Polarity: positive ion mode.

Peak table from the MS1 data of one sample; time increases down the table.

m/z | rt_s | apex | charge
111.031 | 5 | 7.7e0 | -
143.960 | 6 | 2.1e1 | -
159.959 | 6 | 1.2e1 | -
128.953 | 7 | 3.6e1 | -
195.910 | 7 | 1.0e1 | -
118.939 | 10 | 1.2e1 | -
114.970 | 11 | 1.1e1 | -
117.939 | 11 | 1.9e1 | -
135.945 | 11 | 1.4e1 | -
115.964 | 11 | 7.1e0 | -
143.961 | 12 | 1.8e1 | -
130.968 | 12 | 3.9e1 | -
117.936 | 12 | 2.3e1 | -
111.028 | 13 | 8.3e0 | -
258.879 | 16 | 9.1e0 | -
139.965 | 17 | 1.6e1 | -
114.970 | 17 | 1.0e1 | -
102.091 | 18 | 1.6e1 | -
107.953 | 18 | 1.1e1 | -
145.928 | 19 | 2.2e1 | -
143.959 | 19 | 2.2e1 | -
117.934 | 19 | 2.9e1 | -
115.963 | 21 | 8.1e0 | -
118.940 | 22 | 1.7e1 | -
142.964 | 22 | 1.5e1 | -
111.029 | 22 | 1.3e1 | -
130.965 | 23 | 3.6e1 | -
142.956 | 24 | 8.1e0 | -
186.956 | 25 | 2.0e1 | -
139.962 | 25 | 1.2e1 | -
155.004 | 25 | 1.0e1 | -
107.948 | 26 | 1.0e1 | -
135.945 | 27 | 1.3e1 | -
114.965 | 28 | 1.2e1 | -
130.967 | 29 | 3.1e1 | -
118.943 | 30 | 1.7e1 | -
145.935 | 33 | 2.8e1 | -
185.983 | 33 | 8.1e0 | -
128.950 | 35 | 2.8e1 | -
135.947 | 35 | 2.0e1 | -
111.025 | 35 | 9.1e0 | -
158.000 | 36 | 1.1e1 | -
113.967 | 37 | 4.3e1 | -
258.883 | 37 | 1.0e1 | -
128.953 | 38 | 3.0e1 | -
118.943 | 38 | 1.7e1 | -
145.933 | 39 | 2.4e1 | -
102.093 | 39 | 1.8e1 | -
100.931 | 39 | 7.1e0 | -
105.006 | 42 | 3.7e1 | -
185.959 | 42 | 3.1e1 | -
157.028 | 42 | 8.6e0 | -
524.894 | 42 | 6.3e1 | -
296.943 | 42 | 5.9e1 | -
412.923 | 42 | 5.0e1 | -
170.066 | 42 | 4.7e1 | -
702.788 | 42 | 2.8e1 | -
133.002 | 42 | 2.8e1 | -
152.033 | 42 | 2.1e1 | -
354.927 | 42 | 1.1e1 | -
866.824 | 42 | 1.0e1 | -
673.822 | 43 | 6.1e1 | -
527.880 | 43 | 6.0e1 | -
100.024 | 43 | 5.4e1 | -
117.946 | 43 | 5.0e1 | -
556.864 | 43 | 3.8e1 | -
115.989 | 43 | 2.9e1 | -
171.065 | 43 | 1.2e1 | -
269.949 | 43 | 5.7e1 | -
215.914 | 43 | 5.4e1 | -
555.849 | 43 | 3.8e1 | -
442.873 | 43 | 3.4e1 | -
301.901 | 43 | 3.4e1 | -
330.853 | 43 | 2.4e1 | -
582.893 | 43 | 1.5e1 | -
367.885 | 43 | 1.3e1 | -
105.961 | 43 | 1.1e1 | -
101.024 | 43 | 8.1e0 | -
145.938 | 44 | 2.2e1 | -
400.828 | 44 | 1.1e1 | -
562.791 | 46 | 6.1e1 | -
1150.523 | 46 | 5.8e1 | -
864.598 | 47 | 5.6e1 | -
1042.530 | 47 | 5.4e1 | -
962.540 | 47 | 3.6e1 | -
1252.444 | 48 | 6.0e1 | -
988.556 | 48 | 4.9e1 | -
1318.424 | 48 | 4.6e1 | -
976.530 | 48 | 4.3e1 | -
1015.544 | 48 | 4.2e1 | -
1159.495 | 48 | 3.9e1 | -
131.055 | 51 | 5.1e1 | -
149.067 | 51 | 4.3e1 | -
294.134 | 51 | 2.5e1 | -
130.969 | 52 | 1.2e1 | -
127.038 | 52 | 3.7e1 | -
305.969 | 52 | 1.7e1 | -
109.030 | 52 | 1.4e1 | -
114.974 | 52 | 1.2e1 | -
249.034 | 54 | 2.9e1 | -
